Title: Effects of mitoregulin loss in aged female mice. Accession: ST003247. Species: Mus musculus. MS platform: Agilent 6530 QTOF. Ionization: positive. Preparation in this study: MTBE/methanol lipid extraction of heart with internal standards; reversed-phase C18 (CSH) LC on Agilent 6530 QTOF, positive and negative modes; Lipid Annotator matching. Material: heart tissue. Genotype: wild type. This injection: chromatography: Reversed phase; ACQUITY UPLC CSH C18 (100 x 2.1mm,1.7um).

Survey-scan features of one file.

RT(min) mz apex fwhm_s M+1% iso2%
7.81 1544.149 1.3e4 6 91 77
7.81 1574.153 1.1e4 4 - -
7.81 1526.118 7.6e3 6 87 54
7.81 1493.077 3.8e3 4 - -
7.81 1563.146 2.0e3 5 79 -
7.82 682.540 2.0e4 5 45 14
7.82 815.551 1.2e4 3 - -
7.83 894.677 5.3e3 11 - -
7.83 1625.149 4.5e3 4 - -
7.84 121.403 1.7e3 6 - -
7.85 1606.138 2.1e4 9 - -
7.85 119.325 4.3e3 5 - -
7.85 119.429 3.4e3 6 - -
7.85 121.094 3.1e3 9 - -
7.85 121.199 2.7e3 6 - -
7.85 651.537 2.5e3 9 52 -
7.85 209.380 2.1e3 5 - -
7.85 119.634 1.7e3 6 - -
7.86 794.912 2.4e4 6 - -
7.86 117.257 7.6e3 5 - -
7.86 117.361 6.7e3 6 - -
7.86 119.119 5.8e3 6 - -
7.86 117.464 5.7e3 6 - -
7.86 119.222 5.3e3 6 - -
7.86 119.014 4.9e3 6 - -
7.86 814.044 4.6e3 4 - -
7.86 209.255 3.8e3 6 - -
7.86 117.566 3.6e3 5 - -
7.86 117.051 3.5e3 4 - -
7.86 208.995 3.0e3 5 - -
7.86 118.911 2.8e3 6 - -
7.86 209.512 2.7e3 6 - -
7.86 120.886 2.7e3 6 - -
7.86 209.125 2.6e3 5 - -
7.86 117.671 2.4e3 4 - -
7.86 121.302 2.0e3 6 - -
7.86 211.577 1.8e3 3 - -
7.86 211.835 1.7e3 4 - -
7.88 1518.089 3.7e3 7 86 -
7.88 209.252 3.4e3 6 - -
7.88 211.707 1.6e3 5 - -
7.89 849.468 2.3e3 4 - -
7.90 726.545 2.2e4 11 47 13
7.90 846.638 9.1e3 8 61 -
7.90 574.922 2.0e3 6 71 -
7.91 538.521 1.2e4 5 40 -
7.91 879.660 9.5e3 11 57 19
7.91 893.675 8.4e3 11 - -
7.91 1672.223 7.5e3 6 94 52
7.91 895.678 1.9e3 11 - -
7.92 815.558 1.5e4 11 32 -
7.92 1607.106 1.0e4 10 55 23
7.92 520.510 3.4e3 6 43 -
7.92 1569.124 2.8e3 6 - -
7.92 911.722 2.3e3 11 - -
7.92 702.551 1.8e3 6 - -
7.94 1070.643 1.1e4 6 90 50
7.94 692.524 1.0e4 6 43 11
7.94 779.608 8.8e3 21 - -
7.94 1084.658 4.9e3 6 86 54
7.94 1542.094 4.0e3 6 95 -
7.94 830.555 3.2e3 9 65 -
7.95 858.599 9.4e3 9 58 -
7.95 1625.171 7.3e3 10 - -
7.95 605.552 2.9e3 6 53 -
7.95 1651.159 2.2e3 6 93 59
7.95 1583.129 1.7e3 5 - -
7.96 1624.196 1.4e4 12 - -
7.96 756.586 3.9e3 4 - -
7.96 1612.144 3.6e3 10 70 -
7.96 1654.195 2.3e3 6 84 -
7.96 1208.808 1.9e3 4 - -
7.96 938.614 1.7e3 5 - -
7.97 659.480 2.0e3 14 - -
7.98 1605.190 1.5e4 4 56 -
7.98 1600.155 1.1e4 6 83 -
7.98 1547.180 5.8e3 7 - -
7.98 785.594 3.5e3 14 - -
7.98 1520.153 2.4e3 6 - -
7.98 1510.092 1.8e3 8 110 -
7.98 390.313 1.8e3 15 - -
8.00 788.958 1.5e4 6 - -
8.00 1619.171 3.4e3 11 - -
8.00 1538.143 1.8e3 5 - -
8.00 1599.664 1.7e3 4 108 -
8.00 823.103 1.6e3 6 - -
8.01 840.598 7.7e3 4 46 -
8.01 1594.171 7.7e3 6 98 -
8.01 798.095 6.8e3 4 21 -
8.01 780.578 5.7e3 4 - -
8.01 825.580 4.8e3 3 - -
8.01 887.721 4.3e3 7 - -
8.01 1504.131 3.7e3 6 92 52
8.01 582.509 2.9e3 7 43 -
8.01 876.575 2.9e3 5 56 -
8.01 1609.163 2.3e3 6 - -
8.01 802.585 2.0e3 6 67 103
8.01 1201.377 1.9e3 4 129 -
8.01 1190.388 1.9e3 4 143 -
8.01 1597.654 1.9e3 4 - -
8.02 720.551 6.4e3 5 19 -
8.02 857.586 3.6e3 6 - -
8.02 844.620 3.5e3 9 62 -
8.02 810.092 3.1e3 6 - -
8.02 1592.152 3.0e3 14 104 -
8.02 1643.171 2.0e3 18 - -
8.03 1634.206 1.3e4 5 109 62
8.03 1640.159 3.2e3 14 89 -
8.03 1658.200 3.1e3 6 90 63
8.03 828.577 2.4e3 8 60 -
8.04 870.605 1.4e4 4 52 19
8.04 1582.131 3.7e3 8 83 -
8.05 564.536 9.8e3 6 38 9
8.05 1577.134 7.7e3 5 - -
8.05 708.558 1.9e3 9 46 -
8.05 546.525 1.7e3 8 47 -
8.07 738.544 1.3e4 6 49 -
8.07 759.587 5.3e3 13 - -
8.07 852.625 4.8e3 5 - -
8.08 1616.161 1.3e4 6 105 58
8.08 698.595 4.6e3 6 49 -
8.08 1486.097 4.6e3 6 92 45
8.08 874.636 2.5e3 4 63 -
8.08 703.573 1.9e3 21 49 -
8.09 658.541 1.0e4 6 50 -
8.09 691.489 2.4e3 11 - -
8.09 1529.135 2.2e3 9 77 -
8.10 1558.090 1.7e4 6 97 -
8.10 758.582 1.2e4 13 - -
8.10 855.658 1.2e4 7 - -
8.10 772.609 1.2e4 4 - -
8.10 869.674 1.0e4 7 - -
8.10 1513.130 4.9e3 9 77 -
8.10 1533.110 2.3e3 5 73 -
8.10 1532.127 1.9e3 6 - -
8.10 1558.590 1.8e3 6 88 63
8.10 627.536 1.7e3 6 60 -
8.11 608.525 9.8e3 7 43 11
8.11 1574.122 4.6e3 5 92 -
8.11 1543.122 2.5e3 10 - -
8.11 624.420 2.3e3 6 72 -
8.11 1516.128 2.3e3 6 87 60
8.13 684.557 1.9e4 5 51 14
8.13 753.597 4.6e3 14 52 -
8.14 1023.635 1.6e4 6 66 56
8.14 830.570 4.4e3 16 - -
8.14 740.553 3.6e3 6 38 -
8.14 391.287 2.8e3 17 32 -
8.14 1600.133 2.2e3 6 - -
8.14 517.889 2.0e3 17 - -
8.14 659.980 1.8e3 20 - -
8.15 195.122 9.5e3 17 11 -
8.15 816.563 7.7e3 4 56 -
8.15 804.585 3.4e3 7 55 -
8.15 432.245 1.6e3 14 - -
8.16 118.086 1.1e4 14 - -
8.16 1605.159 8.0e3 5 - -
8.16 842.607 5.1e3 6 57 -
8.16 186.058 3.9e3 13 - -
8.16 884.614 3.4e3 5 54 -
8.16 1630.171 3.3e3 6 101 58
8.16 1626.146 3.3e3 4 100 -
8.16 151.096 3.2e3 15 - -
8.16 828.559 3.1e3 7 62 -
8.16 390.310 2.1e3 4 - -
8.16 1596.151 1.8e3 6 - -
8.17 559.518 2.6e3 4 - -
8.17 875.584 2.2e3 4 47 -
8.17 610.624 2.1e3 4 - -
8.17 1646.194 1.8e3 4 95 -
8.18 1512.106 3.8e3 9 - -
8.18 1648.205 3.5e3 3 - -
8.18 1672.213 3.4e3 4 98 61
8.18 1567.103 1.6e3 5 - -
8.18 628.782 1.6e3 7 127 -
8.20 1431.000 7.2e3 5 86 47
8.21 1544.104 7.4e3 6 97 54
8.21 1087.736 3.5e3 6 73 34
8.21 687.446 3.1e3 6 - -
8.21 1611.155 2.6e3 11 - -
8.21 714.542 2.5e3 9 53 -
8.21 1454.999 1.9e3 9 91 -
8.21 1550.130 1.9e3 15 99 -
8.21 1587.151 1.7e3 9 - -
8.21 1489.107 1.7e3 4 58 -
8.22 1612.163 9.9e3 6 97 51
8.22 1429.020 5.6e3 10 49 -
8.22 829.678 3.0e3 9 63 -
8.22 1591.147 1.7e3 20 - -
8.23 1520.108 1.5e4 6 100 54
8.23 1407.001 1.3e4 6 90 43
8.23 1221.962 1.1e4 6 86 37
8.23 1588.165 6.3e3 6 101 58
8.23 1568.124 2.4e3 14 104 -
8.24 682.695 2.1e4 7 - -
8.24 1398.988 1.2e4 9 96 48
8.24 682.810 8.2e3 7 - -
8.24 950.736 2.5e3 11 65 -
8.24 1356.941 1.8e3 8 89 59
8.26 1370.957 1.8e4 9 95 45
